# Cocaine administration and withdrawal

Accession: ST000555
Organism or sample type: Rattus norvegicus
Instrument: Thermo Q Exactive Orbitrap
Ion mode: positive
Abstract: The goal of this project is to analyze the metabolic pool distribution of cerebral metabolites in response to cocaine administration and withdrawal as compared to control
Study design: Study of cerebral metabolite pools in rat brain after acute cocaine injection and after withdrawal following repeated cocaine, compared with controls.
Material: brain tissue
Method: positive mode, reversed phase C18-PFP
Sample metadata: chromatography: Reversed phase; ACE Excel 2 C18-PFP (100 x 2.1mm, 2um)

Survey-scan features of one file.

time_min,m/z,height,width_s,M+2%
2.83,212.1,4.9e4,4,-
2.83,666.1,4.5e4,2,-
2.83,701.0,4.4e4,4,-
2.83,745.6,4.1e4,4,-
2.83,637.3,4.1e4,4,-
2.83,786.3,4.1e4,4,-
2.83,933.0,4.1e4,5,-
2.83,978.5,4.0e4,5,-
2.83,211.0,3.9e4,2,-
2.83,896.3,3.7e4,3,-
2.83,604.5,3.4e4,3,-
2.83,697.2,3.3e4,3,-
2.83,783.7,3.1e4,4,-
2.83,768.1,7.9e4,4,-
2.83,538.4,6.2e4,2,-
2.83,610.2,5.6e4,3,-
2.83,271.1,5.3e4,1,-
2.83,588.6,4.0e4,3,-
2.83,638.6,3.9e4,8,-
2.83,408.3,3.8e4,4,-
2.83,486.7,3.7e4,2,-
2.83,709.8,3.4e4,2,-
2.83,333.2,3.4e4,2,-
2.83,426.3,3.1e4,5,-
2.84,95.6,1.0e5,3,-
2.84,852.5,8.8e4,3,-
2.84,682.2,7.5e4,3,-
2.84,806.0,5.4e4,2,-
2.84,813.2,5.1e4,4,-
2.84,532.6,4.2e4,5,-
2.84,512.7,3.8e4,4,-
2.84,907.0,3.4e4,5,-
2.85,508.4,1.2e5,4,-
2.85,853.2,8.6e4,4,-
2.85,399.2,8.1e4,2,-
2.85,638.0,7.2e4,2,-
2.85,971.7,5.2e4,5,-
2.85,774.9,4.8e4,2,-
2.85,751.6,4.6e4,2,-
2.85,396.4,4.4e4,2,-
2.85,276.2,3.8e4,3,-
2.86,797.1,6.9e4,3,-
2.86,981.2,4.9e4,5,-
2.86,476.0,4.8e4,4,-
2.86,636.0,3.7e4,3,-
2.86,802.0,3.7e4,4,-
2.86,929.5,3.6e4,4,-
2.86,243.2,3.3e4,3,-
2.86,281.3,3.0e4,4,-
2.86,574.1,6.8e4,2,-
2.86,840.5,6.4e4,6,-
2.86,622.3,5.5e4,3,-
2.86,829.4,4.5e4,3,-
2.86,473.4,4.3e4,4,-
2.86,868.2,4.0e4,5,-
2.86,735.5,3.9e4,3,-
2.86,633.2,3.5e4,5,-
2.86,461.6,3.4e4,4,-
2.86,947.9,3.1e4,4,-
2.87,445.2,1.2e5,2,-
2.87,651.4,1.2e5,4,-
2.87,236.0,1.1e5,2,-
2.87,594.2,9.3e4,4,-
2.87,728.6,7.3e4,3,-
2.87,595.3,7.1e4,4,-
2.87,842.8,5.1e4,3,-
2.87,868.8,4.5e4,5,-
2.87,359.2,4.5e4,4,-
2.87,437.6,4.4e4,5,-
2.87,890.4,4.4e4,3,-
2.87,848.6,4.4e4,6,-
2.87,314.3,4.2e4,3,-
2.87,670.9,4.1e4,4,-
2.87,560.0,4.0e4,2,-
2.87,902.0,3.6e4,5,-
2.87,601.0,3.3e4,4,-
2.87,607.0,3.2e4,4,-
2.87,519.7,3.0e4,5,-
2.88,822.4,1.3e5,2,-
2.88,658.1,8.7e4,3,-
2.88,646.4,6.6e4,3,-
2.88,501.1,6.0e4,3,-
2.88,594.8,5.6e4,5,-
2.88,561.3,3.8e4,6,-
2.88,722.5,3.5e4,6,-
2.88,736.5,3.3e4,4,-
2.88,867.9,3.2e4,5,-
2.88,634.4,1.3e5,2,-
2.88,456.9,5.8e4,2,-
2.88,405.2,5.4e4,2,-
2.88,598.3,5.1e4,1,-
2.88,131.2,4.8e4,13,-
2.88,809.5,4.7e4,3,-
2.88,637.6,4.4e4,4,-
2.88,666.2,4.2e4,3,-
2.88,630.4,3.6e4,5,-
2.88,847.8,3.1e4,15,-
2.88,625.5,3.1e4,3,-
2.88,519.0,3.1e4,2,-
2.89,500.6,1.3e5,2,-
